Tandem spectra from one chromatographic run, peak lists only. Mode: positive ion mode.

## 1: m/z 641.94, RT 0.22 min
422.9683, 16 / 460.9514, 30
479.1439, 29 / 521.0176, 31
522.1210, 15 / 527.2900, 32
551.5046, 19 / 581.1184, 44
597.3950, 17 / 598.2526, 19
605.2675, 19 / 623.1652, 67
624.2054, 100 / 625.2741, 16

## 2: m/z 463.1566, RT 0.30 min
281.9037, 11 / 337.1580, 28
343.1046, 18 / 353.2369, 100
373.0154, 11 / 402.2124, 14
403.2001, 11 / 417.1245, 15
418.2143, 12 / 427.1687, 29
444.1771, 93 / 445.1721, 87
453.4399, 21 / 454.3210, 13

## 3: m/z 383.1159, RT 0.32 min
232.9139, 41 / 272.1446, 21
293.1239, 24 / 302.1066, 25
322.9271, 26 / 326.3104, 20
337.2128, 38 / 339.2349, 23
353.0432, 19 / 355.1568, 45
364.4145, 47 / 365.1397, 100
366.1973, 37 / 373.9469, 60

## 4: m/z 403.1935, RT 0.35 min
127.9842, 25 / 132.9213, 19
144.9865, 6 / 234.1289, 16
235.1129, 4 / 384.2096, 100
385.1891, 45 / 386.1800, 5
393.4611, 4

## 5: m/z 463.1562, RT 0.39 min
241.0842, 9 / 245.1037, 8
282.0431, 8 / 337.1250, 20
353.2401, 100 / 372.7841, 8
402.1832, 8 / 403.1730, 8
417.0944, 7 / 427.1441, 7
444.1844, 42 / 445.1393, 42
453.1335, 8 / 453.9632, 13

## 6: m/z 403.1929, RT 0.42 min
127.9760, 23 / 128.9908, 4
133.0174, 18 / 145.0309, 7
234.1246, 15 / 270.1388, 4
290.2008, 3 / 343.1913, 3
357.0458, 3 / 367.1475, 5
384.2089, 100 / 385.1882, 51
386.1802, 8 / 393.4825, 13

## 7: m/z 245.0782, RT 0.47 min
83.8924, 7 / 86.0029, 100
128.9863, 10 / 131.9209, 8
140.0081, 10 / 171.0487, 7
185.0361, 12 / 199.0290, 41
199.9919, 10 / 216.9342, 64
226.0989, 24 / 227.0859, 72
228.0619, 17 / 235.7313, 26

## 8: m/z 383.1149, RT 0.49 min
232.9656, 46 / 250.9687, 17
269.2402, 17 / 271.9923, 39
293.1271, 20 / 297.1879, 16
302.1004, 50 / 322.8994, 31
337.1178, 34 / 339.1320, 17
355.0724, 31 / 364.4312, 40
365.1317, 100 / 366.1276, 42

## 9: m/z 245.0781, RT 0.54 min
86.0235, 100 / 128.9619, 19
183.0055, 18 / 184.1257, 8
185.0800, 11 / 190.9418, 19
198.8878, 24 / 199.8428, 23
213.1685, 10 / 217.0813, 65
227.1118, 67 / 228.1512, 19
236.1027, 12 / 236.8063, 12

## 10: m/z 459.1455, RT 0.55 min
229.0570, 15 / 244.1245, 29
245.1133, 18 / 345.2149, 15
366.1011, 19 / 384.1911, 28
399.0920, 16 / 413.0990, 15
414.1829, 17 / 440.2012, 95
441.1419, 100 / 442.1823, 31
449.4825, 59 / 450.4142, 39

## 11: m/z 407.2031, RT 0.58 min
213.0976, 18 / 245.1152, 13
287.0951, 12 / 346.9239, 84
349.2138, 46 / 361.0359, 19
362.0706, 11 / 363.0954, 28
375.2328, 11 / 376.3105, 10
388.3758, 35 / 389.1717, 88
390.2963, 13 / 397.8654, 100

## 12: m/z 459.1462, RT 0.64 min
229.0806, 21 / 230.0692, 13
231.0565, 14 / 244.1151, 18
245.0753, 47 / 246.1127, 14
384.1924, 17 / 414.2290, 13
423.1080, 13 / 440.1899, 74
441.1200, 100 / 442.1295, 29
449.5034, 36 / 450.2204, 24

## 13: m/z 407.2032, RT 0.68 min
213.1309, 21 / 245.1044, 13
279.1818, 14 / 287.0145, 12
317.0742, 13 / 346.9452, 100
349.1753, 29 / 361.0565, 21
363.0905, 23 / 371.1674, 13
388.3867, 42 / 389.1726, 89
390.1182, 17 / 397.8296, 86

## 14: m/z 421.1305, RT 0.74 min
259.1194, 13 / 321.0421, 60
330.9171, 14 / 361.0706, 19
375.1995, 19 / 376.2195, 20
377.1646, 21 / 384.1785, 46
385.2130, 20 / 402.1484, 90
403.1211, 100 / 404.0334, 21
411.4979, 52 / 412.4384, 41

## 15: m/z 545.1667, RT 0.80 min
196.1586, 8 / 376.3160, 17
398.1242, 7 / 413.2052, 8
416.2398, 11 / 455.2875, 7
500.3063, 16 / 507.3971, 11
508.4453, 17 / 509.3856, 7
526.2398, 100 / 527.2224, 45
528.3477, 11 / 535.4423, 28

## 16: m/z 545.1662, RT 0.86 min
376.2335, 16 / 397.2204, 8
415.4950, 7 / 416.2825, 10
430.3977, 7 / 431.3606, 8
500.3044, 10 / 501.3536, 8
507.5108, 15 / 508.3184, 21
509.2950, 7 / 526.1740, 100
527.2463, 42 / 535.4714, 25

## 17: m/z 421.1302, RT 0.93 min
259.1269, 14 / 321.0169, 54
347.1787, 18 / 361.1700, 14
363.4489, 15 / 375.1749, 19
376.2592, 21 / 377.1676, 27
384.2002, 39 / 385.2064, 25
402.2107, 79 / 403.1439, 100
404.2849, 16 / 412.3551, 37

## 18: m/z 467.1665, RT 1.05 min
244.9946, 100 / 305.1729, 7
347.1055, 6 / 376.2564, 7
377.2152, 25 / 407.0646, 10
422.1676, 7 / 423.1567, 7
435.3066, 7 / 448.1623, 20
449.1486, 33 / 450.0898, 6
457.5119, 21 / 458.3829, 10

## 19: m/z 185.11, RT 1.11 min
57.9584, 26 / 69.9027, 22
72.0152, 22 / 82.9859, 22
98.8629, 15 / 112.0651, 82
123.0779, 44 / 124.9023, 17
140.1015, 56 / 149.0235, 11
156.9725, 87 / 157.9458, 54
167.1029, 100 / 168.0959, 44

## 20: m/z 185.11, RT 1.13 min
57.9401, 20 / 69.9618, 26
111.9284, 70 / 123.1053, 96
124.9700, 22 / 138.8896, 34
142.0283, 18 / 149.0190, 18
154.9223, 22 / 157.1400, 60
167.1633, 100 / 168.1450, 76
170.9428, 22 / 176.0851, 57

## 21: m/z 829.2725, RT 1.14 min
665.9802, 16 / 667.2877, 23
699.4020, 15 / 700.4708, 13
713.3276, 17 / 715.4562, 14
720.7615, 15 / 746.6858, 13
769.3245, 23 / 772.1661, 15
784.3904, 41 / 798.3918, 18
810.2577, 100 / 811.2117, 84

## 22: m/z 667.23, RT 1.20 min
507.2432, 16 / 551.2954, 13
559.2009, 15 / 560.2700, 62
606.2548, 14 / 610.3306, 14
622.2178, 16 / 623.1433, 17
630.2598, 17 / 635.1636, 40
636.4098, 18 / 648.2505, 100
649.1792, 59 / 657.2940, 15

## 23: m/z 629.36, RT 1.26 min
467.1505, 58 / 509.0462, 55
540.1710, 16 / 568.4636, 17
569.1701, 68 / 570.1071, 22
584.3635, 29 / 591.3544, 21
592.3124, 21 / 593.1553, 20
610.3245, 100 / 611.2051, 85
612.1929, 19 / 619.5016, 31

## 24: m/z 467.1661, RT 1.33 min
305.0981, 29 / 338.1301, 20
347.0352, 23 / 353.2097, 14
376.4652, 25 / 377.2523, 74
406.2214, 17 / 407.0918, 28
422.1807, 25 / 435.1899, 25
448.1873, 66 / 449.1695, 100
450.2423, 19 / 458.4548, 18

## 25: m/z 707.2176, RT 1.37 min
365.1049, 12 / 477.1568, 11
547.2561, 19 / 548.4223, 13
587.3038, 12 / 591.3496, 15
601.1603, 11 / 647.2112, 11
662.4131, 18 / 663.3130, 18
675.4041, 30 / 688.2101, 74
689.1525, 100 / 698.2747, 15

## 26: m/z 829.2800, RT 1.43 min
666.0902, 13 / 667.1921, 15
697.4469, 12 / 709.2680, 11
713.3628, 12 / 747.5425, 14
748.3157, 18 / 768.0990, 15
769.4832, 20 / 784.1665, 15
785.3127, 23 / 792.2146, 16
810.4152, 100 / 811.3561, 32

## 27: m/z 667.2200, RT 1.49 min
474.2210, 44 / 559.1676, 31
560.2577, 88 / 586.1841, 29
607.1233, 24 / 610.2290, 25
622.4308, 37 / 623.4657, 24
635.3184, 63 / 636.3636, 26
648.2242, 100 / 649.2872, 64
650.2863, 33 / 657.3627, 25

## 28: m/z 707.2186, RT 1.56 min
463.4211, 16 / 544.3405, 22
545.2244, 21 / 547.2293, 26
587.3242, 16 / 591.3834, 18
617.1033, 17 / 619.1910, 16
647.3271, 20 / 662.2410, 17
663.3998, 28 / 688.2714, 83
689.1136, 100 / 697.6727, 30

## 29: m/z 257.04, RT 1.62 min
88.0744, 9 / 129.0753, 7
139.9469, 19 / 184.2345, 7
195.9653, 20 / 197.0927, 25
210.0555, 29 / 211.0751, 23
213.0612, 8 / 215.0532, 9
238.1281, 23 / 239.0683, 100
240.1351, 34 / 248.0859, 23

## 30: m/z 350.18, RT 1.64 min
230.0140, 23 / 234.1649, 12
237.1496, 11 / 260.1973, 13
288.1408, 22 / 293.3303, 16
304.0762, 20 / 305.0593, 43
306.0854, 37 / 314.1962, 20
331.3123, 47 / 332.1430, 100
340.9336, 26 / 341.6687, 39

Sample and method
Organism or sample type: Aspergillus flavus + Ralstonia solanacearum
MS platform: LTQ FT
Run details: treatment: co-culture side-by-side; extract: acetonitrile:water; strain: GMI1000
Dataset: Peanut Pathogen Interactions
